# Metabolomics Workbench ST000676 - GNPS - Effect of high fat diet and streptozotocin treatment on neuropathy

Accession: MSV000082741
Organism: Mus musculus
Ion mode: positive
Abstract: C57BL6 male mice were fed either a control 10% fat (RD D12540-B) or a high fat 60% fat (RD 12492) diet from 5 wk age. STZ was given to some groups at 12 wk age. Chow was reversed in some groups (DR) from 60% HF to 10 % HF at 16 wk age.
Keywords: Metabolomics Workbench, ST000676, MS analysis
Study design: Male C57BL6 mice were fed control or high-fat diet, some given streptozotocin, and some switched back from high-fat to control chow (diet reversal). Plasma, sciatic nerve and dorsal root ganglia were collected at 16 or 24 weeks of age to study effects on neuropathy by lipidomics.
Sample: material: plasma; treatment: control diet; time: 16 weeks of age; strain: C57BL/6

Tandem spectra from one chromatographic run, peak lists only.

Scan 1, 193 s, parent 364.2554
dominant [>25%] at m/z 347.307	329.294	323.225.
intermediate [5-25%] at m/z 255.260.
minor [<5%] at m/z 341.237	328.296	327.282	273.268	254.254	253.249.

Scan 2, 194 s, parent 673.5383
dominant [>25%] at m/z 673.538	329.243.
intermediate [5-25%] at m/z 389.264	367.282.

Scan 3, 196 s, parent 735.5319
dominant [>25%] at m/z 735.530	617.176.
intermediate [5-25%] at m/z 675.514	675.229	429.239.
minor [<5%] at m/z 718.371	675.550	675.337	675.310	675.193	675.171	674.235	673.535	653.421	640.322	639.156	633.168	616.202	616.175	451.287	429.260	413.266	408.299	345.220	345.128	328.076	185.081	184.074.

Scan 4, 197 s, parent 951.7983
dominant [>25%] at m/z 951.787	667.521.
intermediate [5-25%] at m/z 607.398	301.140.
minor [<5%] at m/z 934.536	891.762	673.536	607.499	607.429	329.245	309.208.

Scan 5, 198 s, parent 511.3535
dominant [>25%] at m/z 511.354.
intermediate [5-25%] at m/z 494.238	476.233	429.239	370.343	325.219	293.192	59.062.
minor [<5%] at m/z 494.469	494.380	494.345	493.355	476.383	467.211	451.317	451.275	449.274	444.208	444.191	415.265	368.286	301.148	233.127	233.081	185.078	184.072	142.941	128.952.

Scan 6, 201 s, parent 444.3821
dominant [>25%] at m/z 444.381	59.062.
intermediate [5-25%] at m/z 427.379	324.228	185.117.
minor [<5%] at m/z 427.341	427.312	427.249	427.232	426.333	409.335	384.249	383.256	371.175	367.264	342.238	325.236	323.225	315.255	310.212	301.143	203.131	139.107.

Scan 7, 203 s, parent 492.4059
dominant [>25%] at m/z 492.404	102.128.
intermediate [5-25%] at m/z 391.282	149.021.
minor [<5%] at m/z 432.253	411.092	301.144	101.108.

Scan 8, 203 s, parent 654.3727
dominant [>25%] at m/z 637.332.
intermediate [5-25%] at m/z 581.280.
minor [<5%] at m/z 525.204	353.190.

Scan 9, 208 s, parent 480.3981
dominant [>25%] at m/z 480.398	88.112.
intermediate [5-25%] at m/z 463.402	463.372	462.247	445.374	445.357	436.265	239.144	167.993	89.115.
minor [<5%] at m/z 427.361	422.238	302.185	265.164	207.026	177.091	162.119	149.028	117.094	90.124	90.087	90.070.

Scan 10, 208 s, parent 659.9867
dominant [>25%] at m/z 659.986.
intermediate [5-25%] at m/z 651.479.
minor [<5%] at m/z 657.880	653.401	651.450	650.973	650.959	642.130	619.188	592.403	554.274	524.832	516.321	386.368	381.427	283.174	265.157	221.137	219.123	177.110	155.099	133.085	117.093	89.058	88.107	71.087.

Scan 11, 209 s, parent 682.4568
dominant [>25%] at m/z 665.338	622.184	531.274.
intermediate [5-25%] at m/z 665.292	637.337	622.342	622.303	614.209	608.273	600.408	545.248	441.180	413.270	411.182	397.199	369.352	307.105	292.199	279.121	237.161	177.109	133.065	119.085	59.060.
minor [<5%] at m/z 674.029	673.983	261.107	235.140.

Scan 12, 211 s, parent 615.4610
dominant [>25%] at m/z 615.457.
intermediate [5-25%] at m/z 606.942	557.171.
minor [<5%] at m/z 613.500	607.446	598.374	571.294	556.178	556.155	555.314	498.164	490.065	480.803	472.288	413.273	385.362	353.218	341.343	337.138	309.184	265.163	225.112	221.137	199.123	177.111	133.085	117.090	89.059.
